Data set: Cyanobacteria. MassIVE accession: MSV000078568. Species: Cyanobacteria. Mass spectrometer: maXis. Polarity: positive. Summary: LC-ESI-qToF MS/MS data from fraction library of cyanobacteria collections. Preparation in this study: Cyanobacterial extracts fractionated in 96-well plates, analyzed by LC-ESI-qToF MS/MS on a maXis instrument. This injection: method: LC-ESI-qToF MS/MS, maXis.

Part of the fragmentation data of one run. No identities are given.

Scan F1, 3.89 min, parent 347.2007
119.0850:35 125.0615:34 130.0734:46 145.1013:34 153.0612:37 157.0833:45 159.0776:48 159.1142:45 162.1014:37 163.0704:39 166.0963:35 173.0922:36 175.0402:34 175.1498:35 179.1016:39 183.0755:45 183.1108:39 191.7776:43 192.1116:61 193.0805:85 219.0625:40 221.1191:41 227.1807:37 233.1176:65 246.1173:41 248.1350:100 249.1039:53 249.1344:53 261.1465:38 289.1437:89 303.1590:42 321.1338:35 331.1866:64 332.1650:35 332.1980:85 345.1625:68

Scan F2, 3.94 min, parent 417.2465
115.9460:29 123.0395:28 131.0877:32 141.1278:28 147.0834:27 177.0536:31 178.0945:37 189.0254:31 191.1029:32 204.1128:35 207.0962:44 219.1041:28 229.1256:29 231.1090:30 233.1139:49 235.1368:29 245.1129:62 259.1330:52 276.1532:27 285.1467:93 291.1313:30 303.1542:39 330.1859:32 331.1475:37 333.1678:41 347.1792:43 356.2233:36 363.2630:30 371.1813:100 372.1825:75 373.2021:78 375.2247:29 399.2209:63 400.2250:53 401.2253:34 415.2012:57

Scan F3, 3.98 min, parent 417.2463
139.1207:23 150.0647:25 174.1005:37 178.0951:32 196.0314:26 203.0424:24 203.1048:32 207.0978:53 218.1338:27 219.0956:34 221.0982:28 233.1235:27 239.1116:25 242.0393:23 242.1248:31 247.1299:37 248.1302:28 258.1559:38 259.1354:24 273.1111:36 275.1587:28 282.1918:26 285.1425:100 292.1198:24 293.1375:32 303.1648:38 321.1517:25 330.1740:24 331.1470:31 340.1265:29 349.1990:30 371.1781:67 373.1944:24 399.2130:52 400.2231:45 415.2125:49

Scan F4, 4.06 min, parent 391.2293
104.0246:9 110.0684:10 111.0488:11 117.0718:10 131.0879:18 133.0643:10 135.0808:9 147.0402:10 151.0368:28 155.0870:15 165.0517:20 167.1060:10 169.0126:9 187.1124:9 190.1014:9 191.0689:18 193.0827:31 194.0832:14 199.0715:16 205.0867:12 217.1198:9 231.0980:23 235.0911:9 247.1297:43 248.1442:14 259.1759:9 269.1519:11 271.1004:11 277.0141:9 285.1087:11 287.1616:33 303.1204:100 304.1231:23 305.1382:15 357.2061:25 375.2214:10

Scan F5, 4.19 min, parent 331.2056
86.8918:49 103.0565:47 119.0830:67 122.0637:48 133.0662:44 141.0689:56 148.1160:44 150.0697:47 159.0853:43 161.0957:43 161.1294:43 163.0786:43 163.1116:45 167.0974:53 169.1031:42 171.0002:55 183.1191:48 187.1102:44 189.0875:47 201.1186:43 204.1443:49 205.0495:44 215.1334:50 227.0969:44 228.1090:100 233.1165:55 235.1690:74 236.1680:43 271.1298:44 273.2048:44 285.2223:44 289.1750:44 297.1864:70 311.1556:44 315.1953:69 329.1671:45

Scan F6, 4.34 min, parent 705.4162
107.0461:4 161.0945:7 183.1162:4 191.1077:10 193.0843:40 194.0858:7 201.0960:5 207.1008:9 207.1350:5 208.1077:4 209.0797:5 211.9633:5 221.1086:4 223.0303:4 223.1374:5 229.1166:5 231.1030:4 233.1467:4 234.0927:5 235.0498:5 249.1089:5 253.1031:6 261.1626:5 287.1310:4 299.1860:4 331.1828:6 347.1819:5 365.1941:100 366.1955:20 367.2047:4 378.0172:4 379.2086:8 391.1260:4 396.9609:4 500.2013:4 519.2151:5

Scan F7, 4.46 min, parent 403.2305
133.0406:8 143.0746:6 156.0372:6 164.0785:12 165.0506:11 166.0935:7 174.1081:8 177.0564:6 184.1246:7 185.1007:7 191.0146:6 194.0661:7 199.0699:12 205.0832:100 206.0846:15 207.0889:7 208.1068:7 215.1099:7 219.1102:6 221.1105:8 231.0967:7 241.1295:7 245.1145:57 246.1190:12 271.7390:7 273.1121:7 274.1161:8 285.1407:7 292.2010:6 299.1613:18 300.1747:8 305.1183:7 316.1882:8 357.1617:25 359.1700:9 401.2332:19

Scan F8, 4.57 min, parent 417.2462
116.9319:17 138.0338:14 146.0669:14 147.0426:27 157.0648:13 165.0522:19 173.9931:16 177.0523:58 183.0626:14 189.0208:17 192.1115:18 199.0739:27 202.0626:13 205.0833:15 217.0807:26 221.0572:19 226.0995:14 247.1259:26 255.1400:16 261.0890:25 272.1684:25 287.1619:25 311.1270:26 312.1322:17 313.1729:18 315.1558:61 320.1471:15 329.1379:100 330.1479:16 341.1726:33 342.1826:31 371.1895:30 373.1405:37 383.2123:24 399.2122:26 415.2117:23

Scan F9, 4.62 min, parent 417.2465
147.0429:25 151.0366:24 172.0635:22 175.0760:26 177.0521:33 179.0681:38 193.0778:24 199.0663:22 203.1075:21 216.1090:21 217.0904:24 219.0996:52 223.0885:22 245.1092:26 257.1508:25 272.1769:25 273.1467:30 274.1132:38 276.1664:20 287.1609:38 297.1413:42 311.1225:29 311.2220:21 315.1564:100 316.1557:30 317.1492:23 319.2464:23 329.1355:86 330.1376:27 341.1724:49 342.1751:32 351.1892:21 359.1856:31 371.1777:24 373.1355:25 415.4546:23

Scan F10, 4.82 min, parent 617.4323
103.9845:14 109.0611:9 131.0057:14 157.1083:8 167.0904:10 182.0245:8 188.0368:8 188.0797:22 192.1085:8 214.0634:8 216.0663:8 217.0741:23 223.1434:8 229.0699:8 242.2840:8 243.0932:8 247.0906:8 253.0860:9 272.1399:10 287.2086:8 309.0877:8 313.1737:12 325.1654:12 329.1690:11 331.1842:100 332.1874:28 335.0804:9 335.1314:8 372.1625:11 395.1669:8 465.7726:9 471.2131:8 478.7165:8 493.1008:8 534.3293:8 552.3276:10

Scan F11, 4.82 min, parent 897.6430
181.0519:11 183.0759:9 211.0650:76 212.0658:15 224.0391:8 225.0754:29 229.0751:45 230.0797:10 237.0802:9 239.0986:20 240.0947:9 259.0988:9 289.1536:10 295.1604:10 307.1570:92 308.1579:26 311.1568:10 313.1663:11 323.1555:13 325.1675:74 326.1733:21 343.1790:45 344.1835:12 361.1838:9 383.1752:12 384.1750:14 411.1988:8 479.2689:25 480.2738:18 576.3607:13 609.3636:11 611.3830:100 612.3907:47 613.3895:25 614.3956:8 617.4026:9

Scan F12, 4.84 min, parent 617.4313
103.9840:7 130.0349:8 155.1227:10 159.0406:8 162.2130:8 173.0570:8 175.0366:7 188.0779:13 191.0975:8 203.0594:12 205.0865:14 211.0698:8 215.0650:8 217.0820:9 219.0508:8 229.0504:7 229.0785:7 235.2116:7 237.0679:7 243.1025:11 247.0999:8 261.1884:8 272.1464:8 302.1262:7 303.1232:9 308.1612:8 311.1605:7 331.1852:100 332.1867:23 333.1953:12 351.1461:8 357.1594:8 386.1748:7 404.1418:7 443.2114:8 579.3043:9

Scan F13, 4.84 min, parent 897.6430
199.0644:8 209.0519:7 211.0637:100 212.0684:7 213.0764:7 217.0730:12 229.0759:31 231.0751:7 239.0945:22 243.0941:20 247.0891:11 257.1063:12 267.0944:7 295.1562:7 305.1336:11 307.1573:96 308.1627:22 313.1725:16 323.1522:10 325.1687:69 326.1711:9 329.1676:12 331.1845:11 343.1786:35 383.1732:25 384.1867:7 479.2668:24 480.2732:17 507.2920:11 575.3565:10 609.3704:12 611.3840:97 612.3817:37 613.3784:19 614.3874:6 615.3716:10

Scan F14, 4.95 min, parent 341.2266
105.0683:50 109.1026:55 131.0877:48 134.0136:51 142.0775:49 147.0800:60 147.1028:49 149.1324:47 157.1058:55 159.0349:47 163.0819:62 165.0719:48 181.0511:46 183.1135:69 192.9369:55 197.1029:52 207.0987:75 218.1151:46 225.0231:48 225.1373:60 226.1291:47 229.0684:51 233.9831:46 237.1077:56 237.1579:98 247.1698:49 257.1610:46 292.1947:54 297.1818:85 301.2136:52 307.1609:72 311.1624:49 323.2003:100 325.1652:49 339.1766:60 339.2332:90

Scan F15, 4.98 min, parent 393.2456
95.0481:16 109.0985:18 123.0484:17 131.0868:16 139.0361:16 181.0993:16 191.0590:16 193.0502:18 199.8477:16 205.0847:25 207.0978:31 209.1144:24 221.1126:43 222.1129:24 223.1301:18 229.8492:19 235.1294:100 236.1339:33 239.1315:16 248.1396:17 260.1385:18 261.1498:16 269.0233:16 275.1596:22 289.1768:36 290.1747:24 310.2083:36 313.2183:17 325.1699:29 333.1669:32 347.1848:27 348.1943:16 357.2042:51 358.2057:21 359.2153:16 375.2115:23

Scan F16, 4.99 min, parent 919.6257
167.0004:20 176.9905:20 211.0599:20 223.0631:35 230.0243:20 241.0761:32 267.0586:19 291.1287:26 297.1414:19 331.1570:25 337.1345:21 341.9421:19 343.1097:19 343.1708:21 349.1679:30 350.1421:23 353.1800:19 381.0685:19 386.1709:19 405.1590:36 417.1602:28 433.1095:19 479.2739:27 501.2535:36 502.2429:19 531.2653:19 559.1679:20 568.3206:19 611.3776:23 633.3619:100 634.3676:41 634.4127:19 639.3787:29 639.5081:19 650.2271:23 789.9873:24

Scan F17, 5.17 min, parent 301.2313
91.0572:28 117.0688:51 119.0852:36 121.0653:28 129.0679:37 131.0865:67 141.0834:34 142.0777:28 143.0843:75 145.0656:29 145.1006:44 150.1722:34 157.1049:44 159.1188:30 169.1037:45 172.1212:33 181.0989:31 185.1310:35 186.1451:32 187.1171:29 187.1460:48 191.1059:28 193.1011:54 199.1124:53 199.1480:100 201.1273:40 204.0904:39 209.0947:29 209.1336:29 211.0663:28 221.1769:34 238.1326:34 238.1751:32 257.1582:28 265.1966:30 283.2138:38

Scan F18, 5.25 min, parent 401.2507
146.0700:16 162.0711:14 178.0965:23 179.0681:36 180.0804:27 205.0851:18 218.1249:17 219.0986:100 220.1065:24 224.1136:15 226.1275:17 227.1062:73 228.1073:16 229.1142:27 233.1189:31 234.1246:27 245.1122:16 246.1208:21 248.1339:29 259.1241:17 260.1308:20 269.1544:28 270.1540:27 274.1527:42 275.1262:33 277.1024:19 285.1449:22 314.1819:15 315.1532:18 329.1740:16 353.1718:22 355.1876:21 383.2213:20 384.2245:25 399.2160:64 399.3159:23

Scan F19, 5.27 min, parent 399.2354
111.0487:9 113.9745:10 171.1182:10 179.0658:39 188.0779:12 189.0836:12 192.1058:14 199.1086:9 207.0973:12 218.1316:15 219.0999:81 220.1063:19 225.0890:10 226.1291:18 227.1031:100 230.1240:10 234.1212:26 239.0554:10 258.1547:12 259.1276:19 267.1342:18 275.0665:9 275.1236:16 284.0404:9 299.1617:19 312.1737:31 313.1750:11 314.1823:12 315.1565:18 316.1653:11 341.2141:9 353.1707:36 355.1919:15 362.6757:10 381.2067:17 383.2176:36

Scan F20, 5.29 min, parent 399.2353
121.0260:10 167.0668:5 178.0956:10 179.0668:47 181.0852:5 203.1025:6 205.0828:6 207.0965:10 215.1050:10 219.0997:100 220.1031:14 226.1313:8 227.1049:94 228.1055:14 229.1198:5 235.1250:5 243.1285:7 247.1317:5 259.1290:19 267.1356:11 269.1499:6 271.1301:7 275.1227:8 299.1621:8 311.1573:7 312.1681:14 313.1741:10 314.1877:9 315.1558:15 316.1560:9 329.1707:5 331.1851:5 353.1706:15 355.1884:10 381.2041:16 383.2200:10

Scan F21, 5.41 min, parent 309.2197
107.0500:11 128.0587:9 129.0877:9 133.0636:11 139.0806:11 140.1128:12 143.0812:9 149.0923:36 155.1064:10 159.1125:8 163.0781:8 169.1001:9 180.1068:8 181.0508:10 185.9437:11 193.0637:11 193.1190:10 203.0817:9 205.0547:8 205.0804:9 207.0995:100 217.1605:10 220.1032:10 222.1567:10 223.1369:8 224.0833:9 239.0387:12 239.1242:10 245.1169:8 247.0869:8 263.1212:10 265.1427:18 275.2077:21 289.0796:10 293.2072:9 307.1413:10

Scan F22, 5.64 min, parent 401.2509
123.0400:15 173.0921:13 178.0985:12 179.0665:32 181.0831:13 207.0983:12 217.1191:21 219.0979:100 220.1064:12 229.1203:28 231.1028:12 232.1390:19 233.1112:21 234.1249:18 244.1398:17 255.1325:12 259.1302:95 260.1336:24 272.1342:26 273.1432:13 274.1543:69 275.1564:19 299.1600:16 312.1721:20 314.1446:12 315.1557:39 323.2167:22 325.1758:15 331.1898:18 353.1746:20 355.1819:12 381.2046:13 383.2214:26 384.2262:18 385.2337:20 399.2107:71

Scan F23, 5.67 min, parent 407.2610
75.9853:36 117.0737:36 135.0457:38 136.9903:40 153.0216:44 156.0547:41 162.0303:37 165.0523:62 175.0522:37 177.0842:36 189.1626:42 193.0831:42 206.1363:42 211.1438:41 215.0659:46 220.9367:48 223.0271:41 229.1042:48 240.0707:36 245.1132:100 246.1276:36 247.1293:51 248.1299:40 263.1117:44 274.1479:57 277.1161:36 304.1770:36 307.1659:40 317.1267:49 347.1057:36 362.1635:43 364.2381:36 371.2210:53 376.2118:39 390.2365:36 405.2250:36

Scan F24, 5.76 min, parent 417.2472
147.0460:8 159.0421:10 167.0710:12 177.0893:8 178.0955:9 179.0678:19 193.0830:13 199.0741:8 203.1033:7 205.0835:9 206.0919:7 207.0974:12 218.1279:21 219.0989:43 220.1037:8 233.1143:24 235.1277:7 245.1154:37 246.1236:14 247.1306:22 259.1302:72 260.1336:16 273.1472:7 274.1490:6 285.1429:17 286.1530:9 291.1220:16 294.1707:7 313.1758:9 315.1560:39 316.1582:9 331.1534:33 341.1718:11 371.1797:18 383.2189:100 384.2191:29

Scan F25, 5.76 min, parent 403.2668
89.9853:16 121.1155:15 146.0497:15 147.0785:16 156.0399:17 165.0524:23 177.0892:17 179.0677:29 180.0715:23 181.0135:16 184.7869:17 205.0749:17 209.0555:15 215.1031:14 219.0995:86 220.1019:25 229.1225:16 231.1120:17 237.1163:26 249.1217:14 255.0589:14 259.2331:15 268.1539:20 271.1360:14 274.1534:100 285.1461:18 303.1552:23 311.6609:17 315.1559:75 316.1543:27 320.2035:14 383.2154:17 385.2354:27 386.2514:15 398.2345:15 401.2300:36

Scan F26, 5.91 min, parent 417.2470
167.0657:11 170.0545:10 175.0707:11 177.0843:6 178.0938:15 179.0657:31 180.0717:5 193.0833:10 194.0906:5 206.0898:7 207.0958:8 215.1079:7 217.1212:9 219.0989:100 220.1023:13 223.0972:5 234.1175:7 235.0971:6 245.1146:17 246.1197:11 247.1306:16 251.0897:14 259.1292:18 260.1331:6 273.1071:6 273.1455:32 274.1490:12 285.1471:7 286.1473:7 291.1184:13 314.1498:6 331.1453:15 332.1501:7 371.1845:11 383.2201:52 384.2187:20

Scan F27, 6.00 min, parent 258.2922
105.0725:48 124.0040:40 130.0826:59 133.9999:52 136.0163:53 137.0255:41 150.0331:63 151.0063:53 157.0610:41 167.0519:57 168.0282:59 169.0128:44 169.1004:37 173.0440:49 175.0709:43 175.1489:60 176.0571:61 179.1017:56 189.1637:59 195.0714:41 197.0890:56 200.0955:71 213.1617:41 215.1137:56 216.9441:43 222.0923:54 233.1164:55 237.0067:40 240.2655:100 243.2578:41 247.0124:49 256.2630:95 256.2965:60

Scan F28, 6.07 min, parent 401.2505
88.1074:29 139.1114:27 169.0876:26 170.0568:32 177.0896:26 179.0688:82 209.1306:26 213.9849:32 219.0980:58 227.1089:28 229.1199:67 233.1158:53 257.1478:28 259.1308:39 273.1093:100 274.1539:50 275.1248:46 300.1647:31 305.2059:39 313.1443:93 314.1444:32 314.1820:29 315.1599:56 316.1552:54 341.1810:55 353.1713:36 355.1824:95 357.1703:38 358.2436:27 365.2194:32 372.2050:29 383.2232:49 384.2237:54 385.2355:52 386.2426:27 399.2119:92

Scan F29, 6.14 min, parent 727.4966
163.1115:58 173.0151:70 175.9541:57 188.0860:70 201.1610:59 209.0960:66 239.0608:64 239.1377:59 246.0749:62 265.0850:65 294.9294:68 296.1885:62 306.0512:55 309.0318:58 321.7369:57 328.1909:57 332.1470:58 337.1065:73 345.1329:55 355.0488:64 359.1895:74 366.1060:66 385.2290:62 393.2189:82 399.2165:72 409.9926:57 417.2375:100 419.2315:64 422.2567:61 427.2853:64 428.2073:87 444.1086:78 449.1936:64 530.2933:64 625.3199:66 634.1244:59

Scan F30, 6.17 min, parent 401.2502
141.0688:36 160.0909:36 169.0823:36 171.0886:37 177.0889:38 178.0962:85 179.1043:40 187.9932:36 188.0767:39 193.0945:46 197.0527:35 204.0618:42 208.1732:37 219.1002:61 229.1149:44 231.2363:44 233.1225:38 255.1290:38 257.1548:35 269.1518:90 270.1900:37 271.1002:37 272.1352:49 273.1422:38 275.1259:100 276.2328:35 308.3255:39 313.1400:45 314.1434:36 358.1757:82 361.3957:38 382.2234:39 383.2122:46 386.2453:45 397.2308:38 399.2118:59

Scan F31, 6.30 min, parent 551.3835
111.0129:65 115.0775:69 117.0716:78 121.0651:59 123.0792:76 179.0694:65 185.1008:56 187.0119:65 199.0945:56 199.8841:63 213.1062:65 217.0991:65 227.0575:68 233.1100:54 241.0493:59 242.1165:62 247.1278:62 257.1017:60 261.1077:71 278.0645:75 299.1031:60 304.0695:57 315.1982:63 323.1982:57 327.1566:75 329.1466:60 333.2070:60 335.0472:53 356.2080:69 366.0598:57 407.1480:65 415.7058:74 443.0224:81 465.2423:100 505.1447:56 530.3339:59

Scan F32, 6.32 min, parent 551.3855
101.0559:63 126.9666:49 129.0901:62 142.0561:54 152.9798:49 157.1007:54 178.0961:45 191.0423:66 221.1913:48 235.0574:51 237.0463:44 239.0913:46 241.0803:57 242.2807:100 244.2891:48 245.0736:54 251.0541:60 256.2967:45 274.1526:61 293.2091:54 295.1137:57 321.1836:46 331.2007:52 333.1921:48 345.0960:48 351.1741:46 357.1328:57 371.2068:50 381.1576:51 381.2314:56 418.2336:50 424.3199:57 465.2458:65 466.2528:72 526.9709:49 549.3005:59

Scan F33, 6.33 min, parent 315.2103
92.0262:42 125.0610:42 125.1077:35 136.9764:34 147.0471:34 149.0862:37 151.0096:37 163.0681:39 165.1229:36 170.1032:39 171.1144:34 183.1299:34 184.1490:39 187.1507:45 191.0423:37 192.1083:46 199.1504:45 216.1267:48 223.2472:41 229.1586:36 245.1483:35 247.0965:42 250.1876:37 252.2031:52 257.1023:38 258.1143:39 285.1916:39 288.1197:53 297.1823:37 297.2852:43 299.2079:44 304.2084:41 312.6876:57 312.7443:39 313.1805:100 313.2061:57

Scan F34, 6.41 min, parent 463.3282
107.9644:52 111.0445:57 140.9742:79 141.0664:100 145.0654:61 162.9082:63 171.0598:55 172.0766:64 181.0925:56 186.0879:55 188.0778:69 211.0574:61 220.0475:52 222.0922:69 223.0066:58 242.9691:54 247.0629:55 251.1268:55 293.1991:54 303.1579:52 312.6852:54 315.1907:60 321.1874:68 332.1977:55 343.1540:52 363.2101:58 373.7229:55 377.1548:81 377.1951:63 381.2045:52 389.1410:55 391.2521:52 417.1524:61 437.2070:52 461.1625:63 461.2346:89

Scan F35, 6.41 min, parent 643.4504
181.0837:3 182.0887:2 187.1073:2 192.1120:5 193.0823:6 194.0883:2 203.1024:1 204.1120:1 209.1130:2 221.1145:2 232.1048:1 233.1152:51 234.1183:10 235.1189:1 250.1161:3 251.1234:1 273.1457:2 274.1477:1 315.1936:7 316.1980:4 331.1891:1 333.2047:100 334.2079:25 335.2098:3 337.2367:2 641.4113:1

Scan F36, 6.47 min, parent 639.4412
67.0770:3 91.9155:2 145.0988:2 151.0218:3 152.0630:3 154.0327:3 181.0844:3 185.0764:3 187.0651:2 191.1028:4 191.9070:3 193.0540:2 193.0834:62 194.0873:3 197.0803:2 203.0507:2 207.0976:3 219.0889:3 233.1157:14 234.1147:2 250.1210:3 273.1443:3 277.0400:2 287.1590:2 299.1376:2 315.1940:7 316.1995:5 328.1449:2 331.1866:6 333.2030:100 334.2072:11 340.7394:2 353.1759:3 388.1911:2 475.3559:2 477.1670:2

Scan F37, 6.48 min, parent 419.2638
149.0556:7 178.0979:8 193.0820:7 194.0921:7 206.0907:15 207.0984:9 217.1219:10 219.0993:100 220.1023:14 223.0971:6 233.1128:14 234.1260:7 245.1169:14 246.1235:23 247.1288:11 251.0902:7 269.1534:7 273.1082:10 273.1445:10 287.1614:14 288.1656:11 291.1211:59 292.1261:10 293.1465:10 299.1630:20 300.1701:8 301.1698:7 313.1780:9 331.1502:11 369.2337:6 385.2347:63 386.2363:21 387.2355:6 401.2290:6 417.2245:7 417.2795:8

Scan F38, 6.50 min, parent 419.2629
123.0403:14 148.0843:9 159.0349:10 167.0675:11 193.0835:14 194.0840:11 203.1047:11 206.0889:12 210.1512:11 219.0987:100 220.1037:10 233.1131:29 245.1133:11 246.1239:15 247.1256:11 248.1332:14 251.0887:26 261.1043:12 263.1216:13 269.1536:10 274.1198:11 275.1278:23 276.1226:9 287.1623:33 291.1231:26 293.1355:10 299.1609:23 300.1644:10 307.2185:9 313.1799:16 383.2148:13 384.2255:11 385.2375:79 386.2356:27 417.1879:13 417.2282:15

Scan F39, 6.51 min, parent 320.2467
106.0743:45 119.0828:46 139.0056:42 143.0874:43 145.1037:43 154.0525:50 162.9666:46 177.1625:49 178.0962:39 179.1494:59 180.0695:59 183.1117:65 185.1280:48 188.1213:45 189.1326:41 198.0791:50 204.1526:54 207.0977:38 219.1008:47 220.1360:38 222.0683:66 224.0836:40 263.1183:63 265.1463:40 279.1277:48 285.2321:41 295.9349:66 302.1744:42 318.2088:100

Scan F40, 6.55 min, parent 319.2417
105.0699:36 110.1506:33 129.0696:31 133.0994:33 143.0849:33 145.1011:32 156.1392:29 157.1030:40 159.1075:35 171.0596:43 173.0907:36 175.1100:34 180.0703:72 186.1310:38 187.1179:49 188.1320:42 189.1215:43 191.1026:45 195.1210:32 200.9377:29 201.1662:39 204.9921:30 231.1813:34 236.1063:43 240.1107:31 241.1820:43 246.1025:36 247.2465:38 249.1779:32 261.1493:35 278.7517:33 283.2052:100 302.2363:32 303.1989:40 317.2081:89 317.3038:30
